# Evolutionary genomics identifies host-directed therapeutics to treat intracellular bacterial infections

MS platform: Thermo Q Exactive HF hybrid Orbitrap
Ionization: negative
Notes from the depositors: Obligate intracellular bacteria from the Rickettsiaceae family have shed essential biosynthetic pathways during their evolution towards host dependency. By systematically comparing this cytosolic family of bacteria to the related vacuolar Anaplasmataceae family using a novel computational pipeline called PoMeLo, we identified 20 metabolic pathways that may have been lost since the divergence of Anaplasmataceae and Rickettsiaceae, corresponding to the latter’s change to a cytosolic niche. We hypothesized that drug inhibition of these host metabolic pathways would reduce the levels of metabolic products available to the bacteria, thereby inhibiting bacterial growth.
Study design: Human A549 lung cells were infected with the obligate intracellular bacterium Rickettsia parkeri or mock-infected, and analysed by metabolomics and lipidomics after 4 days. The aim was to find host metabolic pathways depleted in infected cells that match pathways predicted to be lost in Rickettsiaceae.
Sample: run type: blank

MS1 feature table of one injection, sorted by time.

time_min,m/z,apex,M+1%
7.40,233.9299,1.4e5,-
7.40,113.0086,6.5e4,-
7.40,188.9415,5.9e4,-
7.40,87.9253,5.2e4,-
7.41,275.8878,5.1e4,-
7.41,116.9526,5.0e4,-
7.41,224.1088,1.2e5,14
7.41,97.0118,8.5e4,-
7.41,192.8940,5.6e4,-
7.43,119.0348,1.0e5,-
7.45,113.0073,9.9e4,-
7.47,272.8829,7.0e4,-
7.47,154.9282,9.2e4,-
7.48,202.9974,7.1e4,-
7.50,102.9568,2.9e5,-
7.50,235.0035,8.6e4,-
7.50,316.8744,6.4e4,-
7.50,264.8818,9.5e4,-
7.53,61.9793,5.1e4,-
7.54,80.9652,6.9e5,-
7.54,110.9757,6.6e5,-
7.54,178.9631,7.1e4,-
7.54,97.0118,5.9e4,-
7.55,148.9524,5.5e4,-
7.58,138.8600,6.1e4,-
7.59,426.0223,7.8e4,-
7.59,152.0022,6.2e5,3
7.59,505.9885,1.0e5,-
7.60,196.8944,1.5e5,-
7.61,115.9206,6.9e5,-
7.61,208.9345,4.9e5,-
7.61,164.9569,4.4e5,-
7.61,136.8629,4.2e5,-
7.61,258.9158,3.6e5,-
7.61,117.9286,2.5e5,-
7.61,98.9719,2.4e5,-
7.61,142.9816,1.9e5,-
7.61,285.9085,1.5e5,-
7.61,166.0226,1.4e5,-
7.61,94.9950,1.4e5,-
7.61,235.9535,1.2e5,-
7.61,239.9030,9.5e4,-
7.61,113.0084,8.9e4,-
7.61,215.0328,7.9e4,-
7.61,78.9590,7.8e4,-
7.61,184.9856,7.8e4,-
7.61,240.8709,6.4e4,-
7.61,102.0196,6.0e4,-
7.61,202.9974,5.9e4,-
7.61,183.0822,5.5e4,-
7.61,61.9975,5.2e4,-
7.61,121.0294,1.7e5,11
7.61,216.9283,5.8e4,-
7.61,127.0011,5.4e4,-
7.61,237.8711,5.0e4,-
7.62,102.9568,3.0e5,-
7.62,403.8784,1.0e5,-
7.62,332.8693,8.1e4,-
7.62,299.9191,6.7e4,-
7.62,61.9970,5.3e4,-
7.62,112.9991,5.3e4,-
7.62,104.9538,1.0e5,-
7.62,472.8337,5.3e4,-
7.63,210.9314,2.0e5,-
7.63,144.9773,1.2e5,-
7.63,286.9509,6.2e4,-
7.63,338.9850,5.8e4,-
7.63,146.9658,3.0e5,-
7.63,174.9538,1.0e5,-
7.63,286.9122,9.2e4,-
7.63,249.9969,5.9e4,-
7.63,400.8565,5.3e4,-
7.64,218.9633,4.1e5,-
7.64,232.9443,1.7e5,-
7.64,232.9247,1.3e5,-
7.64,233.0068,1.1e5,-
7.64,173.9574,7.9e4,-
7.64,384.8621,5.2e4,-
7.65,129.9757,3.9e5,-
7.65,326.9034,3.5e5,8
7.65,254.9263,1.7e5,-
7.65,322.9138,1.5e5,-
7.65,238.9315,1.2e5,-
7.65,154.9473,7.5e4,-
7.65,300.9318,7.5e4,-
7.65,462.8783,1.6e5,11
7.65,306.9191,1.4e5,-
7.65,112.9647,1.3e5,-
7.65,390.9013,1.1e5,-
7.65,530.8656,1.0e5,-
7.65,98.9068,6.8e4,-
7.65,308.9161,5.2e4,-
7.65,332.9219,5.0e4,-
7.66,133.0668,4.6e5,-
7.66,394.8906,4.6e5,9
7.66,374.9065,1.1e5,-
7.66,598.8535,7.3e4,-
7.67,112.9809,8.1e4,-
7.68,87.0087,3.3e5,-
7.68,119.0540,1.5e5,-
7.68,442.8941,8.3e4,-
7.69,510.8814,7.7e4,-
7.69,578.8692,6.8e4,-
7.69,666.8411,5.2e4,-
7.70,128.0352,2.2e5,-
7.70,112.9628,3.0e5,-
7.71,133.0666,6.8e5,-
7.71,112.9809,1.1e5,-
7.71,113.0059,1.1e5,-
7.71,700.9200,5.4e4,-
7.73,758.8669,2.9e5,14
7.73,249.9637,1.5e5,-
7.73,386.9396,9.1e4,-
7.73,250.9645,6.5e4,-
7.73,827.3562,6.2e4,53
7.73,792.8607,5.1e5,15
7.73,690.8794,4.1e5,-
7.73,622.8918,3.3e5,-
7.73,860.8481,3.1e5,17
7.73,385.9388,2.1e5,-
7.73,894.8423,1.2e5,-
7.73,318.9519,8.8e4,-
7.73,590.9025,8.0e4,-
7.73,861.3491,5.2e4,103
7.76,826.8546,1.8e5,-
7.76,691.3812,1.0e5,53
7.76,657.3871,9.1e4,-
7.76,793.3627,6.5e4,-
7.76,317.9511,2.2e5,-
7.76,657.8886,1.6e5,30
7.76,725.3749,9.8e4,-
7.76,759.3687,8.7e4,-
7.77,623.3934,7.2e4,45
7.78,540.9914,9.2e4,-
7.78,608.9789,7.5e4,-
7.78,636.8657,5.3e4,-
7.78,113.0062,1.7e5,-
7.78,676.9666,5.9e4,-
7.79,132.0602,6.5e4,-
7.80,97.0118,6.0e4,-
7.80,128.0352,2.3e5,-
7.80,473.0039,9.7e4,18
7.80,181.0716,8.0e4,-
7.80,225.0615,5.4e4,-
7.81,112.9642,1.8e5,-
7.81,405.0163,1.3e5,-
7.81,396.8913,5.5e4,-
7.82,201.0540,3.3e5,-
7.82,269.0415,1.0e5,-
7.83,337.0290,1.4e5,-
7.83,91.0003,7.8e4,-
7.83,196.0226,6.2e4,-
7.84,115.9206,6.2e5,-
7.84,526.8765,7.2e4,-
7.84,218.0441,6.4e4,-
7.85,126.9049,4.7e5,-
7.85,172.9578,3.2e5,-
7.85,390.9013,1.4e5,-
7.85,458.8890,1.0e5,-
7.85,333.9381,5.2e4,-
7.86,129.9757,5.4e5,-
7.86,254.9263,1.8e5,-
7.86,218.9633,1.5e5,-
7.86,197.9630,7.9e4,-
7.86,184.9158,6.1e4,-
7.86,326.9033,2.4e5,-
7.86,90.9879,2.3e5,-
7.86,322.9138,2.0e5,-
7.86,300.9318,7.9e4,-
7.86,238.9316,7.4e4,-
7.86,328.9037,6.0e4,-
7.87,102.9568,2.2e5,-
7.88,232.9444,2.0e5,-
7.88,104.9538,8.4e4,-
7.88,258.9158,2.1e5,-
7.88,400.8567,5.6e4,-
7.89,100.9336,6.3e5,-
7.90,194.9057,3.9e5,-
7.90,208.9346,1.4e5,-
7.90,235.9535,7.1e4,-
7.90,210.9315,6.0e4,-
7.91,332.8694,1.0e5,-
7.92,132.8678,5.9e5,-
7.92,117.9286,2.5e5,-
7.92,90.9877,2.2e5,-
7.93,146.9385,3.7e5,-
7.94,386.8413,5.2e4,-
7.94,126.9049,4.9e5,-
7.94,185.0066,1.8e5,7
7.94,119.9469,1.1e5,-
7.95,132.8678,5.9e5,-
7.95,146.9659,5.8e5,-
7.95,134.8651,4.6e5,-
7.95,117.9286,2.2e5,-
7.95,91.0193,2.2e5,-
7.95,181.9472,8.4e4,-
7.95,195.9057,6.8e4,-
7.95,136.8630,1.8e5,-
7.95,134.8946,8.7e4,-
7.95,102.9487,7.6e4,-
7.95,199.0376,7.1e4,-
7.97,335.8910,5.1e4,-
7.97,117.9286,2.3e5,-
7.97,242.8998,4.9e4,-
7.98,180.8996,1.1e5,-
7.99,192.9286,1.0e5,-
7.99,240.9108,8.4e4,-
7.99,188.9331,6.6e4,-
8.00,164.8360,5.6e4,-
8.01,215.8767,1.1e5,-
8.01,425.0382,7.2e4,-
8.01,377.0092,5.3e4,-
8.02,100.9336,7.0e5,-
8.02,335.0683,6.6e5,11
8.02,497.1723,5.3e5,17
8.02,475.1903,3.8e5,20
8.02,357.0503,3.2e5,9
8.02,322.0690,2.7e5,12
8.02,337.0169,2.5e5,12
8.02,373.0663,1.9e5,13
8.02,160.8419,1.7e5,-
8.02,383.0223,1.2e5,-
8.02,333.0794,1.1e5,-
8.02,79.9574,7.8e4,-
8.02,411.0567,7.0e4,-
8.02,378.0196,6.8e4,-
8.02,297.0469,6.1e4,-
8.02,144.9233,6.3e5,-
8.02,213.8798,2.8e5,-
8.02,162.8390,1.8e5,-
8.02,295.0499,1.7e5,-
8.02,177.9030,1.0e5,-
8.02,133.0141,9.8e4,-
8.02,405.0035,9.3e4,-
8.02,231.8640,7.3e4,-
8.02,189.8579,7.2e4,-
8.02,216.8537,6.5e4,-
8.02,455.0281,6.2e4,-
8.02,434.9929,4.9e4,-
8.03,187.8609,1.0e5,-
8.03,214.8796,6.6e4,-
8.03,118.9241,9.0e4,-
8.04,126.9049,5.6e5,-
8.04,202.9973,5.0e5,7
8.04,196.8944,2.7e5,-
8.05,119.9469,6.3e4,-
8.05,248.9218,1.8e5,12
8.06,223.9001,5.2e4,-
8.07,94.9949,2.5e5,-
8.07,231.8665,1.8e5,-
8.07,221.9027,1.4e5,-
8.07,205.0717,9.3e4,-
8.07,226.9947,8.1e4,-
8.07,103.0036,5.0e4,-
8.07,135.0298,2.2e5,-
8.07,144.9917,2.0e5,-
8.07,362.8754,1.9e5,-
8.07,195.0509,1.6e5,-
8.07,217.0128,1.4e5,-
8.07,269.9696,1.4e5,24
8.07,105.0192,1.3e5,-
8.07,148.0552,1.0e5,-
8.07,231.9179,1.0e5,-
8.07,173.0039,8.6e4,-
8.07,142.9816,7.8e4,-
8.07,96.9517,7.2e4,-
8.07,174.9469,7.0e4,-
8.07,136.9644,6.2e4,-
8.07,320.0624,6.1e4,-
8.07,352.9035,6.0e4,-
8.07,400.8566,5.9e4,-
8.07,144.0300,5.1e4,-
8.07,132.0301,5.0e4,-
8.08,285.0509,3.5e5,7
8.08,134.0471,2.7e5,-
8.08,282.0427,2.1e5,-
8.08,226.9606,2.1e5,-
8.08,210.9316,1.7e5,-
8.08,68.9957,1.5e5,-
8.08,264.8818,1.5e5,-
8.08,353.0383,1.3e5,-
8.08,122.9754,9.1e4,-
8.08,174.9816,8.3e4,-
8.08,168.9809,8.1e4,-
8.08,228.9576,7.7e4,-
8.08,141.9855,6.9e4,-
8.08,310.8874,6.5e4,-
8.09,165.0224,3.8e5,-
8.09,324.0537,2.7e5,18
8.09,187.0470,2.7e5,-
8.09,185.0066,2.7e5,-
8.09,232.9442,2.5e5,-
8.09,328.0482,2.3e5,-
8.09,304.9769,2.2e5,-
8.09,374.1093,1.8e5,-
8.09,94.9806,1.7e5,-
8.09,351.0376,1.0e5,-
8.09,142.9750,9.9e4,-
8.09,132.9234,9.2e4,-
8.09,101.9337,9.1e4,-
8.09,119.0168,7.5e4,-
8.09,159.0073,7.5e4,-
8.09,328.1037,7.5e4,-
8.09,420.1701,6.8e4,-
8.09,145.0505,6.4e4,-
8.09,197.0220,5.7e4,-
8.09,316.9478,5.3e4,-
8.09,132.9962,5.3e4,-
8.09,308.9980,5.2e4,-
8.09,171.0662,5.1e4,-
8.09,173.0453,5.0e4,-
8.10,231.9870,1.9e5,-
8.10,283.0506,1.7e5,-
8.10,203.9366,1.7e5,-
8.10,212.9893,1.2e5,-
8.10,167.0160,1.2e5,-
8.10,234.9940,1.1e5,-
8.10,275.9982,1.1e5,-
8.10,293.1758,6.6e4,-
8.10,166.9836,6.3e4,-
8.10,143.0461,5.9e4,-
8.10,355.0338,5.7e4,-
8.10,248.0376,5.2e4,-
8.10,177.0338,6.1e5,-
8.10,172.9578,3.5e5,-
8.10,78.9590,2.9e5,-
8.10,190.9841,2.3e5,-
8.10,146.9941,9.1e4,-
8.10,192.9996,7.3e4,-
8.10,300.9319,6.6e4,-
8.10,421.0266,5.5e4,-
8.11,99.9258,4.7e5,-
8.11,94.9950,3.0e5,-
8.11,130.9572,2.3e5,-
8.11,133.0666,2.0e5,-
8.11,218.9634,1.8e5,-
8.11,120.0123,1.3e5,-
8.11,254.9264,1.3e5,-
8.11,372.9643,9.4e4,-
8.11,132.9542,9.2e4,-
8.11,72.9931,7.4e4,-
8.11,102.0196,5.7e4,-
8.11,323.0136,5.5e4,-
8.11,355.0202,4.9e4,-
8.11,103.9202,4.9e4,-
8.11,208.9345,4.3e5,-
8.11,117.9286,4.0e5,-
8.11,176.9979,1.1e5,-
8.11,118.9268,1.1e5,-
8.11,259.0009,1.0e5,-
8.11,241.0104,9.4e4,-
8.11,142.9437,7.8e4,-
8.11,390.8705,6.7e4,-
8.11,220.9710,6.6e4,-
8.11,230.9404,5.4e4,-
8.11,112.9646,5.2e4,-
8.11,143.9519,5.1e4,-
8.11,363.8762,5.0e4,-
8.12,248.9603,1.4e5,-
8.12,209.0041,9.3e4,-
8.12,92.9957,8.0e4,-
8.12,192.0230,6.3e4,-
8.12,191.0138,6.2e4,-
8.12,116.9512,6.0e4,-
8.12,191.0560,5.6e4,-
8.12,189.9401,5.2e4,-
8.12,129.0193,5.0e4,-
8.12,126.9049,5.8e5,-
8.12,133.0141,4.1e5,5
8.12,114.9340,2.0e5,-
8.12,249.9422,1.5e5,-
8.12,130.9924,8.7e4,-
8.12,91.0000,8.0e4,-
8.12,273.0168,7.0e4,-
8.12,267.9529,6.6e4,-
8.12,194.9884,6.5e4,-
8.12,242.9554,6.3e4,-
8.12,240.8708,5.5e4,-
8.12,161.0454,5.2e4,-
8.12,131.0349,5.2e4,-
8.13,229.9372,6.9e5,-
8.13,186.9338,2.1e5,-
8.13,188.9415,2.0e5,17
8.13,273.8911,1.8e5,-
8.13,288.9609,1.8e5,-
8.13,221.9027,1.7e5,-
8.13,299.9190,1.7e5,16
8.13,284.9160,1.1e5,-
8.13,157.9310,1.1e5,-
8.13,129.9362,8.6e4,-
8.13,322.9140,7.1e4,-
8.13,147.0298,7.0e4,-
8.13,223.9000,6.6e4,-
8.13,116.9055,6.0e4,-
8.13,223.0200,5.5e4,-
8.13,116.9527,5.4e4,-
8.13,384.8410,5.0e4,-
8.13,185.9472,1.1e5,-
8.14,162.9823,5.3e4,-
8.14,235.9536,4.9e4,-
